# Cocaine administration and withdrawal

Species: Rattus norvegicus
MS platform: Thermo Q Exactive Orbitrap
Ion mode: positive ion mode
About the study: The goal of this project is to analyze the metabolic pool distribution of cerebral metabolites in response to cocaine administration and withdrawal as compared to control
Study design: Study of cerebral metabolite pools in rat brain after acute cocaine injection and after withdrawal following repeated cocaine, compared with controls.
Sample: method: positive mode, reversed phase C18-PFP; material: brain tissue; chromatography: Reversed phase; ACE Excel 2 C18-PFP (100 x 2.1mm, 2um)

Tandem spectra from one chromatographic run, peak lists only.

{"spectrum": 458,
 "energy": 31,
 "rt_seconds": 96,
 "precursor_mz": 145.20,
 "mz_values": [85.12,86.19,99.09,127.05],
 "intensity_values": [100,6,4,52]}

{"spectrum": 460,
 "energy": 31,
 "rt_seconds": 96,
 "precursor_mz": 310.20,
 "mz_values": [116.17,126.07,195.03,213.13,214.20],
 "intensity_values": [9,16,34,100,5]}

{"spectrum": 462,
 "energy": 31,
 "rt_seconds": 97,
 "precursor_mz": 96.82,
 "mz_values": [55.13,56.12,69.04,79.15],
 "intensity_values": [10,7,80,100]}

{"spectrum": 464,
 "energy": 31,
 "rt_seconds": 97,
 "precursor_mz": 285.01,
 "mz_values": [153.07],
 "intensity_values": [100]}

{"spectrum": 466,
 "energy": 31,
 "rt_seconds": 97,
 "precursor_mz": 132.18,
 "mz_values": [86.17],
 "intensity_values": [100]}

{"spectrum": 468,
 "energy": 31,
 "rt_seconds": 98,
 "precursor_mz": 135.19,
 "mz_values": [89.22],
 "intensity_values": [100]}

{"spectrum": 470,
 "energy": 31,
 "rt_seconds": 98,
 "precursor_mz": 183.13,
 "mz_values": [126.13,155.07,156.09],
 "intensity_values": [6,100,7]}

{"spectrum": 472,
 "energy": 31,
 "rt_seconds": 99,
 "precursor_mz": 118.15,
 "mz_values": [72.10],
 "intensity_values": [100]}

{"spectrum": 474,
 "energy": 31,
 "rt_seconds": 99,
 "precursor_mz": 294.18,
 "mz_values": [210.21,275.05,276.15],
 "intensity_values": [8,8,100]}

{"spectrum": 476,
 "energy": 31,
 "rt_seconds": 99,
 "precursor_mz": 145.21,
 "mz_values": [85.13,86.20,103.19,127.05],
 "intensity_values": [100,7,5,50]}

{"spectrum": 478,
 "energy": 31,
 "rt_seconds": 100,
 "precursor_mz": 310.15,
 "mz_values": [116.19,126.05,195.02,213.11],
 "intensity_values": [10,17,32,100]}

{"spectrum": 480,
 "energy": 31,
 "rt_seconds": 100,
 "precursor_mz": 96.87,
 "mz_values": [53.04,55.22,68.27,69.22,79.02,81.17,97.16],
 "intensity_values": [16,70,5,100,71,5,16]}

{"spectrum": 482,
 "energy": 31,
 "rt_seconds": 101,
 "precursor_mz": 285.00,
 "mz_values": [153.06],
 "intensity_values": [100]}

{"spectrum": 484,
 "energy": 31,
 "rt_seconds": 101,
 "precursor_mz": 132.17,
 "mz_values": [86.26],
 "intensity_values": [100]}

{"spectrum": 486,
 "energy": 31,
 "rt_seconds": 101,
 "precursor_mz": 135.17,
 "mz_values": [89.13],
 "intensity_values": [100]}

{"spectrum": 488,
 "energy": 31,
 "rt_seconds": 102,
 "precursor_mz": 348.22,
 "mz_values": [267.10,285.01,286.08,302.04,313.03,329.26,330.15,331.03,331.96],
 "intensity_values": [5,43,5,24,25,20,100,84,9]}

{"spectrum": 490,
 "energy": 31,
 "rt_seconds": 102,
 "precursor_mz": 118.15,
 "mz_values": [72.10],
 "intensity_values": [100]}

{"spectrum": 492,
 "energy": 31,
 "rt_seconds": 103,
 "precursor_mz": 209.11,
 "mz_values": [192.07],
 "intensity_values": [100]}

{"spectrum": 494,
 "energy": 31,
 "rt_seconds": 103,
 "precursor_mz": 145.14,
 "mz_values": [85.13,86.12,99.16,103.16,127.02],
 "intensity_values": [100,6,4,5,56]}

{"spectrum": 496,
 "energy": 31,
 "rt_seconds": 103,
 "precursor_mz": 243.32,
 "mz_values": [123.15,173.21,193.24,215.26],
 "intensity_values": [5,9,100,16]}

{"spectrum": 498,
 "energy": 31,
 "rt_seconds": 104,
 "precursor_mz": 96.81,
 "mz_values": [55.21,68.14,69.20,79.21,80.10],
 "intensity_values": [27,15,100,35,5]}

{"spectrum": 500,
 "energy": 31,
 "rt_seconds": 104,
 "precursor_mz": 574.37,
 "mz_values": [226.18,243.99,530.22,539.48,548.00,552.39,553.08,554.40,555.33,556.44,557.13,562.01,562.67],
 "intensity_values": [7,9,12,8,9,6,4,5,5,6,6,10,100]}

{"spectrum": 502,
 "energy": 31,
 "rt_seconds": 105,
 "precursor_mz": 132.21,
 "mz_values": [86.11],
 "intensity_values": [100]}

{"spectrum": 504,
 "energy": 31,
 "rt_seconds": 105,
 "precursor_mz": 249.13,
 "mz_values": [120.15,144.07,160.99,203.05,207.11,230.37,231.03],
 "intensity_values": [19,30,24,9,26,10,100]}

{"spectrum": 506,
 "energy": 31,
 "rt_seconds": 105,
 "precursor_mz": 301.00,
 "mz_values": [169.11],
 "intensity_values": [100]}

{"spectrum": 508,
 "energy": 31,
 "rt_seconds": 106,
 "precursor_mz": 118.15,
 "mz_values": [72.10],
 "intensity_values": [100]}

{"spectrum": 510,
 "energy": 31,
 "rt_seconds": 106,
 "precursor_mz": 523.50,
 "mz_values": [232.17,361.21,475.30,495.17,501.09,506.33,510.07,510.70,514.74],
 "intensity_values": [6,8,12,8,7,13,6,56,100]}

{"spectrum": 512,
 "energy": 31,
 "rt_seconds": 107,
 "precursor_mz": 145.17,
 "mz_values": [85.11,86.17,99.17,103.17,127.08],
 "intensity_values": [100,6,4,5,53]}

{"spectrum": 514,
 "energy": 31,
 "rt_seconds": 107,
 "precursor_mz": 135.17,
 "mz_values": [89.11],
 "intensity_values": [100]}

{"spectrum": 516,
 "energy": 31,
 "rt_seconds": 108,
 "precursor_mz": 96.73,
 "mz_values": [55.09,67.26,69.04,79.16,82.43,88.30],
 "intensity_values": [20,10,100,48,12,5]}

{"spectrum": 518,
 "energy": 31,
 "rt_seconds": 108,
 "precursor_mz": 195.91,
 "mz_values": [70.18,89.15,133.09,138.17,151.13,163.92,177.01,178.03,179.15,186.75],
 "intensity_values": [5,21,22,45,8,100,18,15,4,5]}

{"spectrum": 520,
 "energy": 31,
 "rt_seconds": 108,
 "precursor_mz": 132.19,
 "mz_values": [86.16],
 "intensity_values": [100]}

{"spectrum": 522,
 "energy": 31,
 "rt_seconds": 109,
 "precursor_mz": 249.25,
 "mz_values": [81.17,85.12,95.08,109.15,113.09,121.17,122.22,137.14,138.21,153.19,176.13,178.19,179.26,221.22,249.20],
 "intensity_values": [14,23,17,9,26,6,16,100,10,5,7,43,9,16,26]}

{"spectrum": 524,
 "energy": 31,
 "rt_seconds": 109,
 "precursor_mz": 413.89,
 "mz_values": [137.09,200.09,218.09,224.03,242.09,260.04,277.93],
 "intensity_values": [14,8,5,18,26,32,100]}

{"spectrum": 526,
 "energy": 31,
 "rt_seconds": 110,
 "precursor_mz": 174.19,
 "mz_values": [127.27,128.19],
 "intensity_values": [23,100]}

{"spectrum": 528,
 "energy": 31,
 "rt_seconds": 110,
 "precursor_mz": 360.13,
 "mz_values": [198.09],
 "intensity_values": [100]}

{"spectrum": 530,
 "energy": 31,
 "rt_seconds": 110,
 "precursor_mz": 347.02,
 "mz_values": [128.25,174.14],
 "intensity_values": [4,100]}

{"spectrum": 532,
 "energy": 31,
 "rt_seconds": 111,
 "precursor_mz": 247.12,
 "mz_values": [72.17,118.09,184.15,229.00,230.07],
 "intensity_values": [13,100,5,8,33]}

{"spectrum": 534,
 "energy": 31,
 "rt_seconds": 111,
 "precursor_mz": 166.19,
 "mz_values": [120.09],
 "intensity_values": [100]}

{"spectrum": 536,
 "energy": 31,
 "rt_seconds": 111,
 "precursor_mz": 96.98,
 "mz_values": [69.12],
 "intensity_values": [100]}
